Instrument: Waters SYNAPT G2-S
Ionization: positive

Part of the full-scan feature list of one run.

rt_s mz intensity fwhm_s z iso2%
526 177.111 3.4e4 9 - -
526 124.079 1.3e4 7 - -
526 155.097 1.1e4 7 - -
529 983.896 3.0e4 5 - -
530 1054.062 3.4e4 9 - -
530 982.187 3.1e4 7 - -
531 1094.769 5.3e4 5 - -
532 1017.083 3.2e4 11 - -
539 1139.664 3.3e4 8 - -
547 299.107 4.2e4 5 - -
577 250.175 2.8e4 6 - -
582 297.214 2.3e4 4 - -
582 337.206 2.1e4 4 - -
592 365.200 1.1e5 5 1 -
592 325.209 6.8e4 5 - -
593 657.301 2.6e4 5 - -
596 219.185 1.0e6 5 1 -
596 241.167 2.4e5 5 - -
598 228.267 2.4e5 4 1 -
606 395.163 9.5e4 7 1 -
606 373.181 3.6e4 6 - -
606 437.257 2.4e4 7 - -
631 843.390 6.5e4 5 - -
633 909.272 2.3e4 12 - -
634 437.188 3.6e5 5 1 -
634 453.162 1.2e5 5 - -
634 415.206 5.8e4 4 - -
635 119.085 5.6e4 4 - -
638 1125.253 3.3e4 9 - -
651 437.188 8.9e4 9 1 -
651 453.162 2.5e4 8 - -
651 415.206 1.7e4 6 - -
655 379.216 4.7e4 5 - -
655 357.235 4.5e4 5 - -
655 1198.560 2.5e4 5 - -
656 581.250 6.3e4 6 - -
659 369.332 1.8e4 46 - -
661 341.301 5.2e4 20 1 -
664 314.338 2.8e4 4 - -
665 1168.342 2.1e4 8 - -
666 337.071 9.1e4 4 - -
666 281.048 8.6e4 4 - -
666 494.318 2.4e4 6 - -
667 332.328 1.6e5 5 - -
668 402.353 7.7e4 5 - -
673 284.328 2.9e4 4 - -
675 372.343 2.5e4 4 - -
678 428.368 1.8e4 9 - -
679 326.375 1.9e4 4 - -
681 502.286 3.2e4 4 - -
682 327.075 2.2e5 5 1 -
682 349.056 4.9e4 5 - -
682 427.276 1.6e4 10 - -
683 479.267 5.5e4 5 1 -
684 520.334 2.1e4 4 - -
684 421.262 1.1e4 5 - -
685 358.364 3.3e4 3 - -
686 575.334 8.8e3 7 - -
687 379.216 7.2e3 43 - -
690 767.338 4.6e4 4 1 -
690 762.378 1.6e4 5 - -
691 289.151 1.8e4 3 - -
692 449.257 5.8e4 7 1 -
692 465.230 6.2e3 7 - -
693 235.167 1.4e4 4 - -
693 363.210 1.1e4 4 - -
694 161.096 7.3e3 4 - -
694 249.182 6.0e3 5 - -
694 365.132 5.9e3 3 - -
695 360.359 1.5e5 4 1 -
695 342.370 1.7e4 5 - -
698 430.384 7.0e4 5 1 -
698 496.334 3.6e4 5 1 -
698 521.317 7.2e3 10 - -
698 518.316 5.7e3 4 - -
699 457.286 1.4e5 5 1 5
699 429.291 2.9e4 5 1 -
699 394.325 1.2e4 4 - -
700 451.273 5.8e4 6 1 4
700 297.215 5.1e4 7 1 -
700 605.345 3.8e4 7 1 10
700 425.260 1.4e4 5 1 -
700 565.350 1.1e4 6 1 -
702 312.360 2.3e4 4 - -
702 581.250 7.2e3 52 1 -
703 400.374 4.4e4 4 1 -
703 523.330 1.0e4 6 1 -
703 311.292 6.2e3 6 - -
703 1029.475 6.1e3 6 - -
705 365.132 2.6e4 9 1 -
705 526.441 7.6e3 4 - -
705 980.583 5.8e3 7 1 -
706 479.267 2.1e5 5 1 4
706 495.241 2.2e4 7 1 8
706 936.559 1.1e4 7 1 -
706 293.183 6.1e3 7 - -
707 325.209 2.2e5 7 1 2
707 892.531 1.9e4 5 1 16
707 897.488 6.0e3 5 1 -
708 848.506 2.7e4 7 1 14
708 708.481 8.8e3 5 - -
708 853.463 6.4e3 11 1 -
709 804.479 3.1e4 6 1 11
709 203.105 1.8e4 5 - -
709 454.289 1.6e4 5 - -
709 277.177 1.5e4 5 - -
709 664.457 1.3e4 5 - -
709 809.442 8.4e3 8 1 -
709 468.414 7.2e3 5 - -
709 313.270 6.3e3 5 - -
709 161.095 5.8e3 5 - -
710 496.334 3.4e5 5 1 -
710 518.315 3.6e4 5 1 -
710 478.324 1.4e4 5 - -
710 620.429 1.3e4 5 - -
710 534.290 9.4e3 4 - -
711 421.228 4.8e4 6 1 -
711 399.246 3.4e4 6 1 -
711 551.324 2.9e4 7 1 -
711 760.454 2.8e4 6 1 13
711 339.286 1.6e4 6 1 -
711 397.266 1.5e4 28 1 -
711 576.404 1.3e4 3 - -
711 299.159 1.2e4 4 - -
711 437.202 6.6e3 4 - -
711 765.411 6.4e3 6 1 -
712 365.263 5.0e4 5 1 -
712 522.349 4.3e4 6 1 -
712 263.235 2.2e4 7 1 -
712 716.428 1.6e4 6 1 -
712 245.224 1.3e4 5 - -
712 532.378 1.2e4 4 1 -
712 544.331 6.7e3 6 - -
713 335.122 8.5e4 4 1 -
713 953.424 2.1e4 5 1 -
713 969.399 8.3e3 4 - -
713 149.023 7.8e3 4 - -
713 351.096 7.2e3 4 - -
713 672.402 7.0e3 7 - -
714 405.256 2.0e4 5 1 -
714 449.284 1.3e4 4 - -
714 493.308 8.5e3 4 - -
714 488.354 8.2e3 5 - -
714 427.301 5.9e3 4 - -
714 458.415 5.8e3 6 - -
715 395.272 2.1e4 5 1 -
715 355.281 1.6e4 5 1 -
715 361.231 1.2e4 6 - -
715 805.360 5.7e3 4 2 -
719 388.390 2.1e5 4 1 4
722 355.066 3.0e5 4 1 21
722 411.089 2.2e5 4 1 22
722 281.049 9.6e4 4 1 17
722 371.097 5.9e4 4 1 25
722 427.063 2.9e4 5 1 32
722 149.044 2.7e4 4 - -
722 207.031 2.1e4 4 - -
722 266.997 2.1e4 4 - -
722 462.292 1.8e4 5 1 -
722 133.013 1.7e4 4 - -
722 223.062 1.2e4 4 - -
722 502.285 7.3e3 4 - -
722 151.023 6.8e3 4 - -
723 522.350 4.2e5 5 1 5
723 480.303 6.6e4 6 1 3
723 544.331 2.1e4 5 1 -
723 339.286 1.6e4 6 1 -
723 504.339 1.4e4 5 1 -
723 560.305 5.7e3 4 - -
724 301.138 2.0e4 7 1 -
724 149.023 7.5e3 7 - -
724 572.364 6.2e3 4 - -
725 438.293 3.6e5 4 1 6
725 184.072 1.4e4 35 - -
725 420.283 1.3e4 4 - -
725 266.282 1.2e4 4 - -
725 554.472 1.2e4 5 1 -
725 284.292 1.1e4 6 - -
725 460.275 8.9e3 4 1 -
725 730.531 8.2e3 12 1 -
725 378.285 7.8e3 13 2 -
725 311.180 6.8e3 8 - -
725 756.545 5.9e3 13 1 -
726 703.567 2.2e5 13 1 12
726 480.339 3.3e4 5 1 -
726 340.390 1.5e4 4 - -
726 109.101 1.1e4 10 - -
726 507.278 9.9e3 11 1 50
726 373.182 9.1e3 178 - -
726 123.116 8.4e3 10 - -
726 342.280 7.8e3 9 - -
726 370.296 7.4e3 13 2 -
726 111.116 6.3e3 11 - -
726 415.232 6.3e3 13 1 57
727 341.302 4.8e6 10 1 3
727 381.294 1.1e5 12 1 4
727 482.355 5.3e4 6 1 -
727 547.466 4.2e4 11 1 10
727 267.266 3.6e4 10 1 -
727 387.271 2.9e4 12 2 -
